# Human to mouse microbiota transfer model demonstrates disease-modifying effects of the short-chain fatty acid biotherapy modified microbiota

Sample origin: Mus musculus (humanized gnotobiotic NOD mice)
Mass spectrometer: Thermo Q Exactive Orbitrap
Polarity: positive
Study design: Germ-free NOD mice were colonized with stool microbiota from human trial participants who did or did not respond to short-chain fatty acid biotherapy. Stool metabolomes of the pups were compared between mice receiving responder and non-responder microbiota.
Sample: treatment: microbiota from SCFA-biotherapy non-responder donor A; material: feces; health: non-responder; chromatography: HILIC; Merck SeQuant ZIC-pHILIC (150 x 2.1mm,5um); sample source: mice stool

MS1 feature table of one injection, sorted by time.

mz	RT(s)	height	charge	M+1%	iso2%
176.0558	825	1.2e6	-	-	-
217.1067	825	1.1e6	-	-	-
348.0707	826	2.2e6	-	-	-
169.0805	826	1.6e6	-	-	-
304.1377	827	2.7e6	-	-	-
330.1314	827	1.8e6	-	-	-
135.0556	827	1.5e6	-	-	-
367.1979	827	9.9e5	-	-	-
205.1189	828	2.0e6	-	-	-
300.1674	828	1.5e6	-	-	-
260.1722	830	1.3e6	-	-	-
268.1183	831	1.5e6	-	-	-
476.2357	831	1.1e6	-	-	-
351.2283	831	1.6e6	-	-	-
250.0929	831	1.5e6	-	-	-
398.1943	831	1.1e6	-	-	-
247.0796	831	1.1e6	-	-	-
308.1972	832	1.6e6	-	-	-
173.0927	832	1.4e6	-	-	-
277.1036	832	1.3e6	-	-	-
412.1815	832	1.0e6	-	-	-
227.1395	832	1.0e6	-	-	-
313.1762	833	4.3e6	-	-	-
224.0924	833	3.5e6	1	22	-
316.1507	833	2.8e6	-	-	-
294.1056	833	2.8e6	-	-	-
329.1323	833	1.2e6	-	-	-
132.1022	834	4.3e6	-	-	-
388.1601	834	1.5e6	-	-	-
230.1136	834	1.3e6	-	-	-
245.1501	834	9.8e5	-	-	-
268.1036	835	1.7e6	-	-	-
178.1079	835	1.4e6	-	-	-
407.1978	836	1.6e6	-	-	-
322.1767	837	5.1e6	-	-	-
373.1730	837	4.8e6	1	17	-
257.1249	837	1.6e6	-	-	-
325.1394	837	1.6e6	-	-	-
259.1394	837	1.0e6	-	-	-
90.0551	838	4.8e6	-	-	-
322.1389	838	3.1e6	-	-	-
283.1647	838	2.4e6	-	-	-
300.1922	838	1.9e6	-	-	-
191.1033	838	1.6e6	-	-	-
276.1080	838	1.5e6	-	-	-
220.1299	838	1.5e6	-	-	-
343.1869	838	1.4e6	-	-	-
338.1832	838	1.2e6	-	-	-
208.0821	838	1.0e6	-	-	-
274.1881	839	1.7e6	-	-	-
382.1974	839	1.5e6	-	-	-
283.1275	839	1.5e6	-	-	-
348.1282	840	3.8e6	1	21	-
205.0690	840	1.5e6	-	-	-
312.1568	840	1.0e6	-	-	-
234.1342	841	2.0e6	-	-	-
229.0821	841	1.0e6	-	-	-
416.2152	842	4.6e6	-	-	-
387.1889	842	1.6e6	-	-	-
218.1029	842	3.9e6	-	-	-
162.1129	842	3.7e6	-	-	-
319.1634	842	1.1e6	-	-	-
369.1637	842	1.1e6	-	-	-
344.1546	842	1.1e6	-	-	-
278.0878	842	1.0e6	-	-	-
208.6113	843	3.5e6	-	-	-
314.1239	843	3.4e6	-	-	-
246.1089	843	2.3e6	-	-	-
327.1549	843	2.0e6	-	-	-
362.2083	843	1.5e6	-	-	-
308.1614	843	1.3e6	-	-	-
406.1458	843	1.1e6	-	-	-
292.1661	843	1.0e6	-	-	-
368.1557	844	4.0e6	-	-	-
178.0715	844	3.0e6	-	-	-
390.1994	844	1.0e6	-	-	-
366.1770	845	3.1e6	-	-	-
460.2047	845	1.5e6	-	-	-
239.0750	845	1.2e6	-	-	-
326.1709	846	1.5e6	-	-	-
246.1817	846	1.2e6	-	-	-
486.1824	846	1.2e6	-	-	-
278.0640	847	4.5e6	-	-	-
209.0928	848	3.5e6	-	-	-
382.1710	848	2.4e6	1	31	-
294.1672	849	2.7e6	-	-	-
347.1812	849	2.1e6	-	-	-
260.1127	849	1.4e6	-	-	-
298.1488	849	1.3e6	-	-	-
310.1766	849	1.2e6	-	-	-
223.0927	850	2.8e6	-	-	-
245.0752	850	1.8e6	-	-	-
416.1553	850	1.4e6	-	-	-
345.1656	850	1.3e6	-	-	-
210.0975	850	1.0e6	-	-	-
409.1823	851	2.5e6	-	-	-
276.1931	851	2.3e6	-	-	-
233.0637	851	1.4e6	-	-	-
349.1609	851	9.8e5	-	-	-
353.1710	853	2.8e6	-	-	-
321.1295	853	2.2e6	-	-	-
343.1473	853	1.8e6	-	-	-
379.1508	853	1.6e6	-	-	-
415.1716	853	1.2e6	-	-	-
344.1813	853	1.2e6	-	-	-
296.1170	853	1.0e6	-	-	-
245.1136	854	4.8e6	-	-	-
341.1704	854	2.1e6	-	-	-
263.1240	854	1.9e6	-	-	-
428.1772	854	1.6e6	-	-	-
241.1187	854	1.4e6	-	-	-
258.2181	854	1.4e6	-	-	-
259.0814	854	1.1e6	-	-	-
261.1449	854	1.1e6	-	-	-
130.0977	855	1.7e6	-	-	-
394.2089	855	1.4e6	-	-	-
233.1134	856	1.9e6	-	-	-
311.1606	858	3.0e6	-	-	-
271.1289	858	3.0e6	-	-	-
174.0878	858	2.7e6	-	-	-
150.0765	858	2.1e6	-	-	-
371.1811	858	1.6e6	-	-	-
240.1083	858	1.5e6	-	-	-
275.1360	858	1.3e6	-	-	-
426.1991	858	1.2e6	-	-	-
490.2192	858	1.0e6	-	-	-
295.1140	859	5.0e6	-	-	-
379.1839	859	2.6e6	-	-	-
338.1446	859	1.9e6	-	-	-
152.0380	859	1.4e6	-	-	-
309.1388	859	1.1e6	-	-	-
318.1310	860	2.5e6	-	-	-
333.1647	860	2.3e6	-	-	-
296.1974	860	1.5e6	-	-	-
302.1703	861	3.2e6	-	-	-
380.1555	861	1.5e6	-	-	-
220.0821	862	3.9e6	-	-	-
230.1229	862	3.4e6	-	-	-
359.1934	862	1.0e6	-	-	-
253.1104	863	3.9e6	-	-	-
285.1572	863	2.1e6	-	-	-
237.0973	863	1.1e6	-	-	-
396.1498	863	9.9e5	-	-	-
352.1870	864	3.5e6	-	-	-
398.2042	864	2.0e6	-	-	-
288.0754	864	1.5e6	-	-	-
172.0609	864	1.3e6	-	-	-
377.1921	864	1.2e6	-	-	-
384.2134	864	3.8e6	-	-	-
332.1608	864	2.3e6	-	-	-
220.0255	864	1.8e6	-	-	-
348.1453	864	1.1e6	-	-	-
208.0723	865	3.6e6	-	-	-
417.1925	865	2.7e6	-	-	-
277.0904	865	2.1e6	-	-	-
367.1709	865	1.9e6	-	-	-
255.0979	865	1.6e6	-	-	-
466.2306	865	1.3e6	-	-	-
258.1093	867	3.9e6	-	-	-
218.0664	867	1.1e6	-	-	-
159.0768	868	2.9e6	-	-	-
324.1559	868	2.4e6	-	-	-
289.1388	868	1.8e6	-	-	-
256.0932	869	4.6e6	-	-	-
125.0762	869	4.0e6	-	-	-
279.1556	869	2.5e6	-	-	-
420.1636	869	2.0e6	-	-	-
249.1450	869	1.5e6	-	-	-
300.1564	869	1.2e6	-	-	-
161.0923	869	1.1e6	-	-	-
329.1710	870	4.9e6	-	-	-
356.1815	870	4.0e6	1	18	-
236.1863	870	3.2e6	-	-	-
212.0545	870	1.9e6	-	-	-
399.1757	870	1.7e6	-	-	-
325.1762	870	1.7e6	-	-	-
322.1393	870	1.4e6	-	-	-
157.0804	871	5.1e6	-	-	-
421.1452	871	1.3e6	-	-	-
323.1450	871	1.1e6	-	-	-
313.1150	871	1.0e6	-	-	-
429.1987	872	1.3e6	-	-	-
178.0592	872	1.3e6	-	-	-
411.1696	872	1.1e6	-	-	-
110.0714	873	4.2e6	-	-	-
102.0549	873	2.7e6	-	-	-
415.1940	873	1.4e6	-	-	-
364.1881	874	2.0e6	-	-	-
266.0963	874	1.3e6	-	-	-
262.0926	874	1.1e6	-	-	-
157.0743	874	1.0e6	-	-	-
427.1828	874	3.4e6	-	-	-
355.1857	874	2.4e6	-	-	-
165.0885	874	2.1e6	-	-	-
228.0983	874	1.8e6	-	-	-
456.2111	874	1.1e6	-	-	-
432.1732	874	1.1e6	-	-	-
280.1033	874	1.0e6	-	-	-
334.1613	875	4.7e6	-	-	-
344.1981	875	3.3e6	-	-	-
